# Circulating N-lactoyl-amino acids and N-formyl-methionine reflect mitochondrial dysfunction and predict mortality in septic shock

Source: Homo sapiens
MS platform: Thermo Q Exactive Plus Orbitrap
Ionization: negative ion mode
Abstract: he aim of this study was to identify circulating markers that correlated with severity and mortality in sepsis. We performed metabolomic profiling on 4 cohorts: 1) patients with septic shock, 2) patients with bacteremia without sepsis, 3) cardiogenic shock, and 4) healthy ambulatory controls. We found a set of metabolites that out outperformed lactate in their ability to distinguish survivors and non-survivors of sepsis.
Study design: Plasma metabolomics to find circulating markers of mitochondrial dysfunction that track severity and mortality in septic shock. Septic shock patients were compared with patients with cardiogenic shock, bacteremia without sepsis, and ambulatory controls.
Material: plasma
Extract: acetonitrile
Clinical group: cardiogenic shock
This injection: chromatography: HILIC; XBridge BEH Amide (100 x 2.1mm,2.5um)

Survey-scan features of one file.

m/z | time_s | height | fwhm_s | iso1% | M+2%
260.976 | 470 | 2.5e5 | 332 | - | -
282.958 | 470 | 2.2e5 | 53 | - | -
364.961 | 470 | 1.0e5 | 45 | - | -
263.013 | 470 | 9.9e4 | 67 | - | -
183.016 | 470 | 6.1e4 | 103 | - | -
302.948 | 470 | 5.5e4 | 59 | - | -
181.009 | 472 | 5.0e5 | 301 | - | -
200.955 | 473 | 6.4e4 | 50 | - | -
116.929 | 474 | 6.5e5 | 105 | - | -
298.932 | 476 | 1.5e5 | 46 | - | -
191.013 | 477 | 6.6e4 | 32 | - | -
380.935 | 478 | 6.5e4 | 46 | - | -
187.120 | 480 | 8.6e4 | 14 | - | -
292.946 | 481 | 7.0e4 | 80 | - | -
278.000 | 482 | 3.8e4 | 85 | - | -
277.089 | 483 | 1.1e5 | 16 | - | -
213.086 | 483 | 1.0e5 | 15 | - | -
337.111 | 483 | 8.3e4 | 17 | - | -
391.041 | 483 | 5.2e4 | 16 | - | -
359.093 | 483 | 4.1e4 | 14 | - | -
375.066 | 485 | 8.7e4 | 16 | - | -
182.032 | 486 | 5.2e5 | 117 | 6 | -
255.108 | 486 | 4.9e5 | 16 | 9 | -
195.086 | 486 | 1.7e5 | 16 | - | -
271.082 | 486 | 1.3e5 | 16 | - | -
369.198 | 486 | 6.9e4 | 11 | - | -
174.102 | 486 | 4.5e4 | 14 | - | -
216.135 | 486 | 3.8e4 | 15 | - | -
156.078 | 486 | 3.8e4 | 17 | - | -
293.063 | 487 | 2.0e5 | 17 | - | -
189.124 | 488 | 5.7e4 | 11 | - | -
155.947 | 488 | 4.3e4 | 89 | - | -
145.091 | 488 | 4.2e4 | 9 | - | -
305.048 | 489 | 1.2e5 | 30 | - | -
107.046 | 489 | 1.0e5 | 85 | - | -
155.046 | 489 | 9.6e4 | 89 | - | -
341.192 | 489 | 8.0e4 | 11 | - | -
139.026 | 489 | 5.8e4 | 110 | - | -
325.162 | 489 | 5.3e4 | 12 | - | -
118.051 | 489 | 4.3e4 | 30 | - | -
233.924 | 489 | 4.0e4 | 81 | - | -
145.103 | 489 | 3.8e4 | 10 | - | -
94.981 | 491 | 6.8e5 | 112 | - | -
154.062 | 491 | 5.7e5 | 75 | 8 | -
159.114 | 491 | 4.5e5 | 10 | 9 | -
313.186 | 491 | 1.2e5 | 14 | 15 | -
347.060 | 491 | 7.8e4 | 20 | - | -
267.094 | 491 | 7.4e4 | 17 | - | -
313.089 | 491 | 6.9e4 | 15 | - | -
131.046 | 491 | 6.2e4 | 72 | - | -
333.079 | 491 | 3.9e4 | 9 | - | -
319.063 | 492 | 6.2e5 | 17 | 10 | 6
265.057 | 492 | 2.0e5 | 19 | - | -
185.091 | 492 | 1.5e5 | 17 | - | -
146.095 | 492 | 5.6e4 | 12 | - | -
247.166 | 492 | 5.2e4 | 12 | - | -
229.080 | 492 | 4.3e4 | 19 | - | -
385.016 | 492 | 4.3e4 | 19 | - | -
331.100 | 492 | 4.2e4 | 12 | - | -
91.030 | 493 | 2.2e5 | 52 | - | -
243.075 | 494 | 4.0e4 | 17 | - | -
309.105 | 497 | 3.8e4 | 19 | - | -
232.925 | 498 | 2.6e5 | 81 | - | -
227.101 | 498 | 2.4e5 | 25 | 9 | -
299.170 | 498 | 5.2e4 | 21 | - | -
251.041 | 498 | 4.5e4 | 34 | - | -
72.993 | 499 | 9.4e4 | 493 | - | -
286.912 | 512 | 7.5e4 | 71 | - | -
314.905 | 512 | 5.4e4 | 92 | - | -
250.982 | 512 | 4.9e4 | 85 | - | -
288.909 | 513 | 3.9e4 | 32 | - | -
95.980 | 513 | 3.8e4 | 124 | - | -
173.129 | 515 | 7.6e4 | 10 | - | -
78.959 | 518 | 6.1e5 | 200 | - | -
91.030 | 527 | 2.3e5 | 16 | - | -
73.030 | 535 | 5.6e5 | 123 | - | -
91.030 | 536 | 2.3e5 | 19 | - | -
118.952 | 536 | 6.2e4 | 230 | - | -
485.936 | 537 | 1.0e5 | 71 | 16 | -
165.019 | 537 | 5.6e4 | 351 | - | -
343.967 | 540 | 6.8e4 | 47 | - | -
88.988 | 542 | 4.7e5 | 83 | - | -
425.998 | 544 | 2.6e5 | 68 | 17 | -
294.993 | 544 | 1.8e5 | 56 | - | -
191.011 | 544 | 1.1e5 | 48 | - | -
508.001 | 544 | 8.8e4 | 74 | - | -
567.939 | 544 | 5.2e4 | 84 | - | -
343.783 | 544 | 4.3e4 | 21 | - | -
479.927 | 544 | 4.1e4 | 60 | - | -
96.960 | 545 | 3.0e5 | 8 | - | -
463.954 | 545 | 2.6e5 | 70 | - | -
710.979 | 545 | 8.5e4 | 37 | - | -
465.990 | 545 | 7.8e4 | 66 | - | -
561.931 | 545 | 6.3e4 | 61 | - | -
191.013 | 546 | 9.9e4 | 39 | - | -
103.920 | 546 | 4.7e4 | 43 | - | -
477.939 | 546 | 3.8e4 | 62 | - | -
688.997 | 547 | 9.4e4 | 40 | - | -
190.036 | 549 | 4.0e5 | 81 | 9 | -
344.017 | 549 | 1.6e5 | 62 | - | -
143.916 | 549 | 1.2e5 | 97 | - | -
94.981 | 550 | 4.9e5 | 11 | - | -
344.013 | 550 | 1.2e5 | 52 | - | -
344.023 | 550 | 6.6e4 | 57 | - | -
372.970 | 550 | 4.7e4 | 45 | - | -
292.087 | 551 | 3.8e5 | 61 | 17 | -
273.891 | 551 | 9.3e4 | 76 | - | -
204.033 | 552 | 4.3e4 | 54 | - | -
464.957 | 554 | 3.9e4 | 66 | - | -
300.005 | 555 | 9.8e4 | 57 | - | -
293.998 | 555 | 5.3e4 | 44 | - | -
461.965 | 556 | 1.3e5 | 66 | - | -
583.913 | 556 | 6.7e4 | 75 | - | -
543.968 | 556 | 5.4e4 | 83 | - | -
86.001 | 556 | 5.2e4 | 54 | - | -
116.983 | 556 | 4.5e4 | 88 | - | -
111.009 | 557 | 7.3e5 | 72 | - | -
343.003 | 557 | 1.8e5 | 53 | - | -
190.018 | 557 | 5.9e4 | 113 | - | -
248.023 | 557 | 5.9e4 | 75 | - | -
191.011 | 559 | 9.6e4 | 52 | - | -
344.209 | 559 | 4.3e4 | 35 | - | -
200.986 | 562 | 2.3e5 | 128 | - | -
133.014 | 565 | 4.7e5 | 159 | - | -
112.040 | 565 | 1.3e5 | 136 | - | -
119.035 | 566 | 7.1e5 | 452 | - | -
191.013 | 566 | 7.7e4 | 40 | - | -
91.030 | 568 | 2.1e5 | 20 | - | -
116.929 | 579 | 7.1e5 | 52 | - | -
90.028 | 589 | 5.0e4 | 465 | - | -
91.030 | 591 | 2.0e5 | 39 | - | -
116.929 | 593 | 8.8e5 | 13 | - | -
174.947 | 598 | 6.7e5 | 155 | - | -
198.983 | 598 | 5.4e4 | 265 | - | -
278.932 | 611 | 6.1e4 | 217 | - | -
122.025 | 615 | 6.6e4 | 17 | - | -
345.015 | 623 | 4.6e4 | 172 | - | -
360.935 | 628 | 4.7e4 | 173 | - | -
116.929 | 630 | 9.1e5 | 46 | - | -
78.959 | 630 | 5.5e5 | 16 | - | -
122.025 | 631 | 6.6e4 | 20 | - | -
247.990 | 644 | 4.1e4 | 105 | - | -
116.929 | 648 | 8.1e5 | 13 | - | -
91.030 | 660 | 1.6e5 | 5 | - | -
78.959 | 666 | 5.6e5 | 26 | - | -
223.020 | 667 | 1.6e5 | 381 | - | -
122.025 | 667 | 6.4e4 | 31 | - | -
91.030 | 669 | 1.8e5 | 23 | - | -
364.961 | 670 | 8.7e4 | 194 | - | -
178.973 | 671 | 6.8e5 | 338 | - | -
216.928 | 675 | 1.9e5 | 309 | - | -
256.950 | 677 | 7.3e4 | 232 | - | -
191.011 | 677 | 5.4e4 | 36 | - | -
117.019 | 679 | 7.1e4 | 111 | - | -
380.935 | 679 | 5.6e4 | 193 | - | -
336.888 | 680 | 4.7e4 | 130 | - | -
78.959 | 683 | 5.7e5 | 22 | - | -
194.946 | 687 | 1.4e5 | 313 | - | -
198.918 | 690 | 5.0e4 | 308 | - | -
276.895 | 690 | 4.9e4 | 201 | - | -
305.023 | 691 | 7.8e4 | 300 | - | -
174.947 | 695 | 7.6e5 | 60 | - | -
122.025 | 695 | 6.1e4 | 5 | - | -
191.011 | 696 | 5.4e4 | 51 | - | -
254.913 | 701 | 5.7e4 | 201 | - | -
78.959 | 703 | 5.5e5 | 7 | - | -
196.895 | 703 | 4.1e4 | 111 | - | -
122.025 | 704 | 6.8e4 | 8 | - | -
78.959 | 708 | 5.3e5 | 18 | - | -
91.030 | 709 | 1.5e5 | 20 | - | -
246.950 | 716 | 9.2e4 | 232 | - | -
91.030 | 722 | 1.3e5 | 7 | - | -
273.883 | 725 | 6.4e4 | 234 | - | -
174.947 | 727 | 7.3e5 | 20 | - | -
176.936 | 727 | 6.5e4 | 296 | - | -
78.959 | 731 | 5.0e5 | 21 | - | -
191.011 | 731 | 5.1e4 | 20 | - | -
92.035 | 737 | 7.5e5 | 352 | - | -
74.025 | 737 | 6.9e4 | 194 | - | -
103.040 | 738 | 5.8e5 | 336 | - | -
135.030 | 743 | 1.6e5 | 81 | - | -
91.030 | 744 | 1.4e5 | 18 | - | -
78.959 | 747 | 4.8e5 | 87 | - | -
175.946 | 747 | 4.6e4 | 228 | - | -
174.947 | 750 | 7.3e5 | 47 | - | -
234.914 | 750 | 1.8e5 | 132 | - | -
191.011 | 751 | 5.4e4 | 26 | - | -
252.924 | 752 | 3.1e5 | 129 | - | -
330.902 | 752 | 8.8e4 | 112 | - | -
312.891 | 757 | 9.3e4 | 118 | - | -
191.012 | 759 | 4.7e4 | 38 | - | -
191.012 | 764 | 3.8e4 | 33 | - | -
173.957 | 789 | 5.1e5 | 222 | - | -
143.916 | 798 | 1.1e5 | 174 | - | -
91.030 | 801 | 1.3e5 | 43 | - | -
255.880 | 804 | 5.5e4 | 121 | - | -
351.869 | 805 | 4.3e4 | 59 | - | -
174.947 | 809 | 6.0e5 | 53 | - | -
172.950 | 810 | 4.0e4 | 43 | - | -
172.952 | 813 | 4.4e4 | 9 | - | -
273.891 | 818 | 1.4e5 | 106 | - | -
116.929 | 821 | 9.2e5 | 20 | - | -
91.030 | 822 | 1.3e5 | 5 | - | -
135.030 | 826 | 1.1e5 | 11 | - | -
91.030 | 831 | 1.2e5 | 9 | - | -
172.950 | 832 | 4.7e4 | 26 | - | -
135.030 | 834 | 1.1e5 | 11 | - | -
236.971 | 834 | 4.1e4 | 89 | - | -
173.957 | 842 | 6.9e5 | 53 | - | -
234.976 | 842 | 1.6e5 | 135 | - | -
91.030 | 842 | 1.4e5 | 9 | - | -
135.030 | 843 | 9.5e4 | 7 | - | -
364.889 | 846 | 6.6e4 | 117 | - | -
293.176 | 847 | 4.2e5 | 12 | 22 | -
467.141 | 847 | 8.1e4 | 9 | 24 | -
246.958 | 847 | 4.7e4 | 128 | - | -
91.030 | 851 | 3.4e5 | 8 | - | -
122.025 | 851 | 7.9e4 | 153 | - | -
265.148 | 852 | 1.8e5 | 4 | - | -
297.153 | 852 | 7.4e4 | 5 | - | -
325.184 | 853 | 2.5e5 | 6 | 21 | -
311.169 | 853 | 2.2e5 | 5 | - | -
227.202 | 853 | 1.3e5 | 5 | - | -
241.217 | 853 | 8.3e4 | 4 | - | -
172.950 | 853 | 5.6e4 | 33 | - | -
271.228 | 853 | 4.1e4 | 6 | - | -
299.259 | 853 | 3.8e4 | 5 | - | -
339.200 | 855 | 1.2e5 | 5 | - | -
281.249 | 855 | 8.9e4 | 6 | - | -
116.025 | 855 | 8.4e4 | 9 | - | -
156.005 | 855 | 6.0e4 | 133 | - | -
269.249 | 855 | 5.9e4 | 5 | - | -
91.030 | 856 | 4.6e5 | 12 | - | -
118.041 | 856 | 1.8e5 | 17 | - | -
352.213 | 856 | 1.3e5 | 6 | - | -
130.041 | 856 | 1.2e5 | 10 | - | -
120.057 | 856 | 1.1e5 | 16 | - | -
144.057 | 856 | 8.3e4 | 10 | - | -
132.057 | 856 | 7.4e4 | 14 | - | -
222.968 | 856 | 6.2e4 | 106 | - | -
235.121 | 856 | 6.1e4 | 6 | - | -
221.155 | 856 | 4.1e4 | 12 | - | -
173.957 | 857 | 8.6e5 | 16 | - | -
220.971 | 857 | 1.5e5 | 111 | - | -
285.989 | 857 | 1.1e5 | 51 | - | -
142.041 | 857 | 8.4e4 | 12 | - | -
229.002 | 857 | 5.4e4 | 62 | - | -
156.057 | 857 | 4.7e4 | 10 | - | -
292.192 | 857 | 4.7e4 | 6 | - | -
214.969 | 857 | 4.3e4 | 116 | - | -
252.979 | 859 | 7.7e4 | 81 | - | -
304.928 | 860 | 2.2e5 | 68 | - | -
344.006 | 860 | 7.2e4 | 149 | - | -
172.950 | 860 | 7.1e4 | 40 | - | -
350.861 | 862 | 5.5e4 | 230 | - | -
305.927 | 862 | 4.2e4 | 68 | - | -
292.946 | 864 | 3.1e5 | 110 | - | -
233.924 | 864 | 1.9e5 | 96 | 13 | 9
244.961 | 864 | 1.6e5 | 86 | - | -
233.978 | 864 | 1.1e5 | 121 | 25 | -
192.911 | 864 | 1.1e5 | 239 | - | -
391.289 | 864 | 9.4e4 | 9 | - | -
122.025 | 864 | 7.6e4 | 10 | - | -
74.025 | 864 | 7.2e4 | 26 | - | -
293.945 | 864 | 5.1e4 | 86 | - | -
123.902 | 864 | 5.1e4 | 54 | - | -
164.012 | 864 | 4.7e4 | 44 | - | -
274.880 | 864 | 4.2e4 | 100 | - | -
227.005 | 865 | 6.8e5 | 90 | - | -
135.030 | 865 | 1.0e5 | 56 | - | -
167.983 | 868 | 1.2e5 | 74 | - | -
168.981 | 868 | 7.8e4 | 74 | - | -
262.955 | 868 | 7.4e4 | 56 | - | -
226.951 | 868 | 5.7e4 | 68 | - | -
286.974 | 868 | 4.1e4 | 52 | - | -
181.009 | 869 | 3.9e5 | 56 | - | -
246.981 | 869 | 1.6e5 | 52 | - | -
234.922 | 869 | 1.1e5 | 91 | - | -
336.964 | 869 | 7.3e4 | 54 | - | -
228.004 | 869 | 6.7e4 | 78 | - | -
172.964 | 869 | 5.3e4 | 78 | - | -
328.984 | 869 | 4.2e4 | 35 | - | -
174.955 | 870 | 6.3e5 | 123 | - | -
268.998 | 870 | 4.6e4 | 49 | - | -
189.089 | 870 | 4.2e4 | 17 | - | -
74.025 | 871 | 6.2e4 | 19 | - | -
329.030 | 875 | 5.8e4 | 44 | - | -
257.016 | 879 | 1.1e5 | 65 | - | -
312.899 | 879 | 6.9e4 | 79 | - | -
294.888 | 879 | 5.7e4 | 47 | - | -
316.982 | 879 | 4.7e4 | 58 | - | -
315.042 | 881 | 8.5e5 | 47 | 12 | 2
370.869 | 881 | 1.1e5 | 89 | 29 | -
311.902 | 881 | 1.0e5 | 83 | - | -
313.053 | 881 | 7.7e4 | 32 | - | -
381.977 | 881 | 5.1e4 | 51 | - | -
197.994 | 882 | 1.4e5 | 64 | 14 | -
174.962 | 882 | 1.4e5 | 96 | - | -
293.891 | 882 | 8.0e4 | 69 | - | -
348.935 | 882 | 7.6e4 | 34 | 31 | -
167.021 | 883 | 1.1e5 | 43 | - | -
334.938 | 883 | 9.2e4 | 52 | 22 | -
172.951 | 883 | 6.9e4 | 52 | - | -
178.984 | 883 | 5.6e4 | 62 | - | -
396.865 | 883 | 5.2e4 | 29 | - | -
256.961 | 884 | 2.3e5 | 60 | - | -
374.328 | 884 | 7.1e4 | 10 | - | -
414.876 | 884 | 4.3e4 | 38 | - | -
288.909 | 886 | 1.5e5 | 128 | - | -
136.936 | 886 | 4.4e4 | 74 | - | -
173.957 | 887 | 9.7e5 | 36 | - | -
254.961 | 887 | 3.4e5 | 58 | - | -
155.947 | 887 | 1.3e5 | 88 | - | -
310.902 | 888 | 5.2e5 | 86 | - | -
292.892 | 888 | 3.6e5 | 78 | - | -
286.912 | 888 | 3.4e5 | 129 | - | -
198.991 | 888 | 1.0e5 | 61 | - | -
175.954 | 888 | 3.9e4 | 83 | - | -
316.927 | 888 | 3.9e4 | 43 | - | -
338.895 | 890 | 6.7e4 | 57 | - | -
287.911 | 890 | 5.4e4 | 128 | - | -
172.952 | 892 | 6.0e4 | 19 | - | -
74.025 | 892 | 5.7e4 | 6 | - | -
184.994 | 892 | 5.6e4 | 70 | - | -
156.944 | 893 | 8.7e4 | 81 | - | -
172.966 | 895 | 6.5e4 | 113 | - | -
418.902 | 896 | 1.4e5 | 48 | 27 | -
248.987 | 897 | 1.0e5 | 54 | - | -
270.935 | 897 | 5.5e4 | 58 | - | -
278.997 | 900 | 5.0e4 | 64 | - | -
196.984 | 900 | 4.0e4 | 58 | - | -
122.025 | 901 | 7.6e4 | 59 | - | -
276.943 | 904 | 6.6e4 | 53 | - | -
440.885 | 905 | 4.6e4 | 39 | - | -
74.025 | 916 | 6.9e4 | 26 | - | -
